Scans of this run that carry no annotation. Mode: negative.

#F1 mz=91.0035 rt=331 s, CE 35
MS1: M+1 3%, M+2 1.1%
top: 50.3565; 68.0761; 72.0204; 89.2943

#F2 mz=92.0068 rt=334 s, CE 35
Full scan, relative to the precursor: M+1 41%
top: 56.5662; 65.9811; 70.4378; 75.9869; 84.7654

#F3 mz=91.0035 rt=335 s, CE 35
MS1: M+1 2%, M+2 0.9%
top: 58.8895; 60.8641; 76.6504; 78.1193

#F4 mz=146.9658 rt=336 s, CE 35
top: 61.9881

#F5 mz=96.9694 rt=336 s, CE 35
top: 78.9588; 79.9571

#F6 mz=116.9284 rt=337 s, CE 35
top: 99.9255; 116.9282
mid: 73.0292

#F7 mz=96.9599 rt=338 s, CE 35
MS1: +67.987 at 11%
top: 78.9587; 96.9598
high: 79.9571

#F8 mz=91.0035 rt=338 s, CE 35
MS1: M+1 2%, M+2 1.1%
top: 56.5082; 68.5545; 78.6442

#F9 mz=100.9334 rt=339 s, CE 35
top: 100.9335
high: 63.0718; 75.0162; 83.9305

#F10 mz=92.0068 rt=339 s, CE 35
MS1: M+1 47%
top: 75.3269; 75.8367; 80.3727; 83.4051

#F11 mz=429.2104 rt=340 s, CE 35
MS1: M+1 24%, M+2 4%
top: 429.2096
high: 145.0981; 149.9846; 183.0885; 201.0991
mid: 130.0616; 149.9683; 149.9766; 149.9929; 150.0018; 150.0097; 200.1400; 271.1770; 327.1031

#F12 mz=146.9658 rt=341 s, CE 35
top: 61.9881
low: 102.9318

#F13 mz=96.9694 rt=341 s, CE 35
top: 78.9588; 79.9571

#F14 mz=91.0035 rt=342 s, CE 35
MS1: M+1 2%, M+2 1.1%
top: 50.5541; 52.5376; 55.9648; 57.1641; 57.1657; 58.5836; 69.5106; 76.8316

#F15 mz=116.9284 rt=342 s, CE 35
top: 99.9255; 116.9282
mid: 73.0292

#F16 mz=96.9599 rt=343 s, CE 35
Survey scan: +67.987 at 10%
top: 78.9588; 96.9598
high: 79.9571

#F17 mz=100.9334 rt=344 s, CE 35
top: 83.9307; 100.9334
high: 59.9441; 66.0791; 99.0475

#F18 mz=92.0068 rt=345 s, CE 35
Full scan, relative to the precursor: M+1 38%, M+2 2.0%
top: 52.1153; 52.1272; 52.3841; 56.7985; 59.8350; 77.4681; 77.5323; 84.7236; 85.5906; 90.0669

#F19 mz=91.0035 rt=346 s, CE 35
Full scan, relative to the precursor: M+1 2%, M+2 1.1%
top: 51.6131; 54.1355; 63.9728; 79.8634; 80.7440

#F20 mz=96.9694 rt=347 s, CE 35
top: 78.9587; 79.9571

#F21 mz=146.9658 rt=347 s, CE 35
top: 61.9881
mid: 102.9318

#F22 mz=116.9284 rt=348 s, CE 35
top: 99.9255; 116.9282
mid: 73.0292
low: 71.0499

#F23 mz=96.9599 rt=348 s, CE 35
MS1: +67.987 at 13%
top: 78.9588; 96.9598
high: 79.9571

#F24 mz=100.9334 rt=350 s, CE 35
top: 100.9334
high: 54.0413; 76.9937; 83.9308; 89.9503

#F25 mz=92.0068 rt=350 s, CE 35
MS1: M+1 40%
top: 50.5460; 50.7473; 52.9196; 55.1585; 81.0571

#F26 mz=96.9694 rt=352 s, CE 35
top: 78.9588; 79.9571

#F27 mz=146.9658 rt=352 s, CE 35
top: 61.9881
low: 102.9318

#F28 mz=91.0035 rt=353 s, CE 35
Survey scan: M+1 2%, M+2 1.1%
top: 56.9905; 66.1396; 67.4935; 74.0845; 74.5828; 82.2824

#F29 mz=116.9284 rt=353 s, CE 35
top: 99.9255; 116.9282
mid: 73.0292

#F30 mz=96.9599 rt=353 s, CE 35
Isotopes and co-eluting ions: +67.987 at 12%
top: 78.9588; 96.9598
high: 79.9571

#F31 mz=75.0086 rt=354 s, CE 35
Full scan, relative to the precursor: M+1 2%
top: 75.0085
mid: 51.0128

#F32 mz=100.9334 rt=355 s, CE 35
top: 57.0343; 83.9305; 100.9333
high: 50.9353; 51.0631

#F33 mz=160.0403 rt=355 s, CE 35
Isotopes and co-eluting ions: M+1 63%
top: 116.9282
high: 160.0400
mid: 61.9881; 99.9256; 110.8480; 122.1621; 131.0372; 141.9285
low: 72.0950

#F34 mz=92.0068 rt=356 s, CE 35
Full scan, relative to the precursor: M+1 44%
top: 61.3074; 77.9743

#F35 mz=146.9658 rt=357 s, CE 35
top: 61.9881
low: 102.9319

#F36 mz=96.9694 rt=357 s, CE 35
top: 78.9588; 79.9571

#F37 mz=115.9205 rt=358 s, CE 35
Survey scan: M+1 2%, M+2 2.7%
top: 99.9255; 115.9204
mid: 74.0243; 97.9310

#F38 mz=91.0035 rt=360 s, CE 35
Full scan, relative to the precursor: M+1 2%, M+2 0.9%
top: 50.3330; 50.5165; 50.9391; 52.9048; 53.5567; 55.5604; 60.3740; 60.5513; 85.8337; 89.3477

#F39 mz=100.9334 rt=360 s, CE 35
top: 100.9334
high: 51.8456; 57.0344; 62.5811; 67.7136

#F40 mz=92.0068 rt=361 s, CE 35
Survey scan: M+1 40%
top: 52.1081; 53.1359; 59.7759; 64.5641; 64.7037; 79.1342

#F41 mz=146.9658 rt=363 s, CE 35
top: 61.9881
low: 102.9318

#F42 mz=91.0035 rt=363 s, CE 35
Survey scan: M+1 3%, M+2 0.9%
top: 53.4981; 58.3693; 64.5226; 70.6788; 87.0534

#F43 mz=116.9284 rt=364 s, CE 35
top: 99.9255; 116.9282
mid: 73.0292

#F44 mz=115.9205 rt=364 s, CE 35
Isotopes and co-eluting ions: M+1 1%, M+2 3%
top: 99.9255; 115.9204
mid: 74.0245; 97.9311
low: 98.0239

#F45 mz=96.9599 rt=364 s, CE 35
top: 78.9588; 96.9598
high: 79.9571

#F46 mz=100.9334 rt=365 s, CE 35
top: 100.9334
high: 57.0343; 63.9989; 70.0677; 86.9713

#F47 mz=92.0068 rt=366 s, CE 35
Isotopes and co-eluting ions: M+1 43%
top: 50.1361; 50.4258; 50.4796; 50.9579; 51.1270; 77.5098; 87.8303

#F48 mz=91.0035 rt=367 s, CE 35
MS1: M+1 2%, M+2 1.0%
top: 50.6012; 60.4150; 63.6598; 79.1273

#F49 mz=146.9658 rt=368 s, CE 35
top: 61.9881
low: 102.9318

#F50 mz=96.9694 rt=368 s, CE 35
top: 78.9588; 79.9571

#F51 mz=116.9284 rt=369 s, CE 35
top: 99.9255; 116.9282
mid: 73.0292

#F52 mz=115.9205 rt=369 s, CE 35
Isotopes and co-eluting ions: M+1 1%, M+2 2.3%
top: 99.9255; 115.9204
mid: 97.9310
low: 82.1117

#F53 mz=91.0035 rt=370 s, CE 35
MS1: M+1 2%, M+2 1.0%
top: 53.7438; 59.4108; 60.4862

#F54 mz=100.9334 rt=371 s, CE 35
top: 57.0343; 69.9075; 100.9333

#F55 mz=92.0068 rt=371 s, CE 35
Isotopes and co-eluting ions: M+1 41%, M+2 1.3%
top: 56.7743; 57.7823; 62.8833; 74.0800

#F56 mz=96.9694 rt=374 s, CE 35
top: 78.9588; 79.9571

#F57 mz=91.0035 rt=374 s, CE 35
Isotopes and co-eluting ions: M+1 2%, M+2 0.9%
top: 56.6874; 60.8597; 60.9725; 63.6969; 73.3693

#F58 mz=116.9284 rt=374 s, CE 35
top: 99.9255; 116.9282
mid: 73.0292

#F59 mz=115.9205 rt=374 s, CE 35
top: 99.9255; 115.9204
mid: 74.0246; 97.9311
low: 72.0966; 102.8596

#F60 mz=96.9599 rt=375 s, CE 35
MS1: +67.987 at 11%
top: 78.9588; 96.9598
high: 79.9571

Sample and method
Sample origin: Homo sapiens
MS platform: Thermo Fusion Tribrid Orbitrap
Material: colon biopsy
Clinical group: ulcerative colitis
Treatment: before FMT-AID
Sample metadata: sample source: Biopsy; factor: Pre-FMT; chromatography: Reversed phase; ACQUITY UPLC CSH C18 (100 x 1 mm, 1.7 um)
Study: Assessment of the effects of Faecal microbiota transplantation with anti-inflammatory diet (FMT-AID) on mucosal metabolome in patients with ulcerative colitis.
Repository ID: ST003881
